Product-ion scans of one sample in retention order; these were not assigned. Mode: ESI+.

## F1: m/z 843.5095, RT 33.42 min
184.0616 53
293.2766 8
359.3359 8
361.3208 16
385.3430 22
407.2676 9
457.1949 38
458.3158 54
459.2876 34
481.4494 9
489.2386 26
491.3922 7
505.2682 44
506.2952 98
507.3149 75
657.6942 19
658.6809 45
671.5389 20
751.5670 10
756.6157 7
769.4326 9
783.7644 13
784.5668 13
807.5502 10
811.6331 9
824.8324 15
825.5593 100
826.4412 19

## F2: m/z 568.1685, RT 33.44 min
142.1687 5
184.0644 23
209.1126 7
283.0497 6
300.9473 7
341.2663 5
371.2036 13
391.2710 5
451.3910 5
454.5178 6
461.1460 6
465.1716 13
466.4375 6
469.6929 7
492.3664 8
505.3108 20
507.8304 8
510.5374 6
519.1605 14
522.4967 9
523.2853 50
525.7260 11
532.5040 12
549.5164 100
550.3563 65
551.5431 31
558.6174 5
559.6770 11

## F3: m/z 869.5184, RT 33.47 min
293.3043 8
385.3284 54
386.3071 45
387.2977 35
388.1225 7
445.4602 5
467.2391 9
485.4973 6
490.3804 6
505.2352 8
506.3133 6
573.4983 6
622.5878 6
623.5581 16
652.6382 5
683.6288 19
684.6104 100
697.5662 47
729.6930 7
732.4655 5
771.5475 17
777.5337 11
782.5514 9
784.6863 8
795.5988 11
810.5311 41
851.6041 76
852.5166 11

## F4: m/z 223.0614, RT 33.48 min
109.1329 5
121.1171 9
123.1104 5
125.0838 6
138.1477 4
139.0613 6
140.1103 18
149.0090 14
151.1411 10
161.0898 5
163.2043 15
165.1265 7
167.1181 4
177.0379 40
181.1155 11
191.1172 7
195.1801 4
205.1170 60
206.1000 4
206.9866 100
208.8239 12

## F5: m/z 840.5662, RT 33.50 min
184.0533 6
487.2111 4
505.2415 12
655.6282 100
781.5740 6
822.5491 14

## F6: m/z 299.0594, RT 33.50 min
95.0849 100
99.9741 26
109.1004 81
125.9646 28
225.2491 28

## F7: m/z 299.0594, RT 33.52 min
113.0927 7
137.1203 10
151.1616 6
171.0100 6
175.1175 5
185.1251 7
192.0043 5
198.7700 22
213.0996 10
221.1478 7
223.2009 5
225.1378 27
239.1196 60
240.1987 13
241.1429 10
253.2660 6
257.1254 23
264.1843 4
281.1818 100
282.1447 17
282.9811 7

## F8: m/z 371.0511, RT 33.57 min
128.9746 7
147.0219 6
194.9358 26
241.1584 6
259.1112 25
268.9740 5
294.9098 13
311.0765 14
328.9622 100
353.0713 27
355.0449 24

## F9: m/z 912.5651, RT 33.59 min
385.2141 100
385.8177 4
509.1917 15
510.1979 15
838.4796 4
867.4884 7

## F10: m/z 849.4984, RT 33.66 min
293.2080 15
311.1323 13
383.3500 5
385.2353 100
387.3381 5
465.1906 8
521.3253 5
695.6024 12
757.5216 6
775.5533 9
790.6010 5
793.5765 5
831.5598 31
832.6906 4

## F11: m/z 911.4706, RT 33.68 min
509.1805 100
510.1426 24
527.1569 5
837.4736 14
893.4421 5

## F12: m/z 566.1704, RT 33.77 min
104.1063 84
117.9464 4
184.0718 100
195.0338 8
223.0595 5
283.0565 4
338.7351 5
449.8282 5
452.0839 5
514.3246 5
530.6705 6
548.4048 12

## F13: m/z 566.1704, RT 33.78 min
184.1032 13
281.0530 4
369.2819 48
371.0318 23
372.0741 34
478.0529 6
503.2216 4
506.3440 5
508.3567 6
520.9036 17
547.5814 17
548.4006 100
549.3932 14

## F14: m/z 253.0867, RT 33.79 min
138.0442 41
140.0680 5
178.1728 18
193.1537 7
194.1990 4
195.0267 11
196.0915 58
210.9890 18
217.0783 4
235.1490 100
236.1323 46

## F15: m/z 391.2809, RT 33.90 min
71.0555 11
113.0778 32
148.9721 100
166.9742 18
261.0833 26
275.1505 6
279.0868 93

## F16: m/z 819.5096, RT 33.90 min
95.0851 4
124.9995 5
184.0716 100
185.0750 12
269.2253 6
293.2235 10
311.2332 15
337.2711 67
385.2709 19
647.5027 10
819.5107 15

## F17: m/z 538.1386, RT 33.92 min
104.1063 100
149.0440 5
184.0717 15
281.0484 4
299.0592 7
301.0560 8
417.0315 8

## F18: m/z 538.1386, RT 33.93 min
281.0085 9
283.0537 6
299.0416 5
505.1902 23
520.3536 41
521.1021 100

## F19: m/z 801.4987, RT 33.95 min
183.9862 19
293.2458 11
311.2588 12
337.2152 78
385.1536 43
441.3322 6
465.1855 15
473.3882 8
555.4840 10
573.4399 17
611.4933 4
642.4202 5
647.5654 9
660.5172 13
677.4976 8
699.0698 5
703.4927 5
709.4653 14
710.4839 7
727.6078 18
728.9058 4
742.5856 8
743.5913 12
745.3417 5
765.6090 6
783.4663 100
784.4138 21

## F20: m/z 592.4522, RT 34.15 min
104.1064 46
168.2014 4
184.0718 100
362.4356 4

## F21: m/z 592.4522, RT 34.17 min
184.0188 13
266.1408 5
395.4433 13
431.8960 6
451.4046 6
503.4702 5
504.4769 8
505.4183 11
516.0210 4
531.6444 7
538.4742 5
549.8607 7
556.4232 8
574.4324 100
575.3480 33

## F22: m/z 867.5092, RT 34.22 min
293.1456 9
311.2361 14
367.2816 10
383.3175 8
385.2041 100
387.2224 7
465.2648 9
481.1525 15
483.3073 17
505.2676 12
506.1919 14
507.2441 14
559.3932 5
601.4153 4
681.9066 5
682.6229 24
695.5300 20
719.1167 5
769.6951 6
782.5250 10
793.7863 5
807.5791 8
808.6664 9
810.5028 4
823.6122 5
831.4985 5
849.5160 68
850.8319 4

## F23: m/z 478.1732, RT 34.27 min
100.1110 37
112.1136 30
124.9986 64
163.0142 98
168.8780 25
172.1948 25
181.0245 28
184.0712 70
229.8610 26
263.1060 26
287.7712 25
343.1924 39
419.2476 100
445.4456 32
464.8973 26

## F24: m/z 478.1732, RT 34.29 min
123.0994 8
134.1121 8
157.1090 11
182.0164 6
305.1176 15
337.2222 15
364.4404 7
371.1205 28
379.1137 7
381.3220 10
389.2362 7
390.2778 23
397.2021 16
403.4379 7
404.2854 10
415.3590 15
419.3995 18
420.2929 9
427.4767 10
433.3849 32
434.9540 14
436.0305 6
443.3631 10
446.2681 8
450.7850 10
459.6884 6
460.4059 100
461.3668 20

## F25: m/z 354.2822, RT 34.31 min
103.0663 100
175.0300 66
266.9634 5
336.1828 6
337.1804 31

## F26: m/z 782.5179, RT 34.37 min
183.9770 33
327.1783 21
364.2230 72
401.1946 13
419.2227 85
524.2664 4
641.5040 100
723.5457 18
764.5223 53

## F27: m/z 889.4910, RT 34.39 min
487.3123 11
505.1783 100
506.2320 5
871.5355 18
889.4869 9

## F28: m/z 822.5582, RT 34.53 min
183.9731 11
496.3043 12
804.5231 100
805.6135 11

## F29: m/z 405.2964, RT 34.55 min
85.0791 28
99.0941 36
113.1527 15
127.1040 16
141.1371 54
149.0380 31
211.1974 12
233.2302 8
246.2587 10
247.0323 100
249.0437 5
261.0848 37
265.1284 11
275.1578 24
279.1262 21
289.0900 68
307.2089 18
322.2972 4
328.2664 7
330.7704 5
345.3008 11
360.4420 8
387.1266 44
388.2151 39

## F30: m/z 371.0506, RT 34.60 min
129.0893 8
147.0274 6
194.9205 28
241.1768 10
259.0859 26
268.7337 7
294.9639 14
311.1193 15
328.9485 100
353.0769 27
355.0481 21

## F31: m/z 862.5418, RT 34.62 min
151.9610 4
170.8619 4
184.0719 100
207.9964 57
341.9727 4
413.6678 4
418.8329 4
461.1997 19
479.2109 5
509.2010 38
517.3248 5
527.2065 5
655.5609 11
677.5445 14
680.1214 4
775.5143 14

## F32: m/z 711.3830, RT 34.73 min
184.0865 9
341.1270 9
375.0985 11
387.3579 20
391.1066 8
395.2226 9
421.4870 11
441.0482 7
448.9347 14
483.2086 9
553.1395 8
570.7830 22
571.4338 7
581.1522 8
587.5811 22
599.4189 22
613.5636 14
633.3315 11
648.6328 12
651.3778 11
652.3921 9
653.3903 100
654.0834 14
666.4509 11
677.4718 10
693.4368 61
694.7061 13
696.2284 9

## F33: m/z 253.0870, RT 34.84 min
138.0998 36
139.1320 5
154.1301 5
178.1766 15
193.0930 8
194.1767 6
195.0483 17
196.1404 73
197.0018 4
210.9607 31
235.1768 100
236.2459 40

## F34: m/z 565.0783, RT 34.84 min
104.1063 70
116.9669 11
149.0429 7
184.0716 17
195.0343 100
268.9472 5
310.9932 11
329.0054 17
371.0513 20

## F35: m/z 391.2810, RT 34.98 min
71.0787 12
113.0901 35
148.9514 97
167.0091 21
261.0712 21
279.0950 100
373.2710 8

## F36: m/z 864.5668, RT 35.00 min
337.2505 100
385.2193 89
461.2315 8
462.2261 10
509.1864 15
510.1961 20
528.3087 5
790.4453 11
801.4894 5
819.5920 11
846.5471 5

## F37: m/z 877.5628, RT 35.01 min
339.0950 12
386.4744 10
486.1414 10
493.3872 79
541.2394 98
572.5447 17
575.5444 25
578.5812 28
598.4692 15
602.3835 10
692.5190 54
749.4241 11
755.7208 10
776.8782 11
788.5902 14
789.5374 22
790.3379 52
791.5575 18
804.5312 14
814.6757 15
817.4187 37
823.5850 11
834.2283 11
841.6775 14
845.8229 17
847.4938 17
859.0690 35
859.6873 100

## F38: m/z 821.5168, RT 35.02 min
184.0718 100
185.0754 9
337.2713 17
338.2746 19
339.2776 9
386.2760 7
387.2778 6
638.4759 9
649.5065 9
762.4658 6
821.5190 27

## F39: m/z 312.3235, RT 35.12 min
81.0288 10
109.0948 10
138.0844 7
150.0429 6
163.1715 6
171.0894 5
183.0305 13
197.0720 5
201.1109 8
234.1700 10
238.1793 13
239.1617 20
240.1996 7
251.9880 46
253.2701 19
254.2793 13
255.1816 6
257.3127 12
263.0788 10
267.1569 25
268.1476 10
269.2007 13
270.0569 9
271.1049 8
276.2010 7
284.2538 14
294.1893 100
295.1671 90

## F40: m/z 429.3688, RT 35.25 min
149.0974 4
163.0882 6
165.0360 10
174.9744 7
177.1391 5
217.0653 4
229.2044 4
239.2546 5
246.9763 5
253.1564 8
257.1827 6
271.1685 10
295.2795 6
313.3526 5
318.8493 26
340.9531 46
341.9218 12
369.2241 6
383.3576 11
393.3105 54
394.3217 7
411.3208 100
412.2844 16

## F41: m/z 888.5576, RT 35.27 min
361.2972 100
385.1819 87
485.2457 87
486.2955 41
487.2885 49
491.2250 14
504.3439 15
509.2333 63
510.3338 59
511.2380 32
626.4421 14
632.4730 15
685.6818 13
703.7007 30
705.5212 25
717.6198 31
767.9769 14
769.6954 14
801.5814 48
807.5981 17
814.4003 35
825.4053 22
828.4448 14
829.5360 40
853.6482 20
858.5853 27
870.5376 56
871.4202 17

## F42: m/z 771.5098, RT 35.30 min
98.9724 5
98.9833 13
102.1072 5
123.1166 6
155.0075 5
158.8052 5
184.0720 100
185.0739 8
282.2085 6
287.3360 6
336.8810 5
337.2688 10
409.4718 5
413.0137 5
479.4825 6
543.4673 11
588.4561 8
599.4969 15
662.4625 6

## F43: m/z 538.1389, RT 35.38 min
184.1132 4
281.0965 12
283.0526 12
397.2863 8
492.3787 5
505.0536 41
520.5075 29
521.1315 100

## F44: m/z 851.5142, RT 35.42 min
184.0777 21
261.1600 6
286.9710 26
295.3224 14
311.2534 8
313.2334 7
385.3372 58
387.3252 100
465.3217 11
567.1976 10
623.6523 19
666.6500 18
667.7913 9
679.7057 16
759.6315 13
763.4999 12
764.5554 41
777.5350 31
791.4716 11
792.6019 43
793.6788 10
795.6643 7
815.5863 9
832.7714 11
833.5616 85
834.6129 8
842.0499 7
842.7985 7

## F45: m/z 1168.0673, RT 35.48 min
112.0750 100
576.0778 33
604.0724 18
676.0700 8
704.0652 74

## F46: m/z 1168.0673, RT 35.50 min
576.0874 23
604.0585 20
676.1625 8
704.0162 100
1149.9904 8
1151.0870 10
1168.0638 7

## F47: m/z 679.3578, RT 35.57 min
184.0219 100
185.0555 19
337.1932 5
562.6432 5
619.1700 5
621.4820 15
661.5432 8

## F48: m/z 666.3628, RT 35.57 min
223.0495 4
271.2034 6
279.1121 9
335.1746 9
433.1506 6
453.1197 8
509.1809 41
565.2431 13
621.3049 100

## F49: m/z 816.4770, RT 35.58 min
184.0719 100
185.0756 5
337.2710 7
816.4779 14

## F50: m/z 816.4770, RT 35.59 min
183.9513 100
184.9207 6
194.9029 28
196.0794 68
337.1853 83
339.3107 6
361.3129 4
461.2316 36
462.2036 12
463.2042 5
478.3351 6
631.5825 53
643.4165 4
644.4959 19
675.6416 5
742.4530 12
756.5725 8
757.5696 5
771.4696 8
797.6454 12
798.6128 29

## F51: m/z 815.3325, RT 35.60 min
184.0106 100
185.0281 7
194.9621 84
360.3102 7
437.2773 5
438.2355 8
461.2085 34
479.2184 4
598.4433 5
629.6741 8
630.5449 49
643.5623 27
741.5802 13
755.5620 7
796.6595 8
797.6633 21

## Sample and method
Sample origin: Mus musculus
Material: lung
Strain: C57BL/6J
Method: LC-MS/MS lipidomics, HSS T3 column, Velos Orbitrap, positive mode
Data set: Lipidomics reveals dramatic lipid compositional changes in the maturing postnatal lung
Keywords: lipidomics, metabolomics, lung, development, proteomics
Accession: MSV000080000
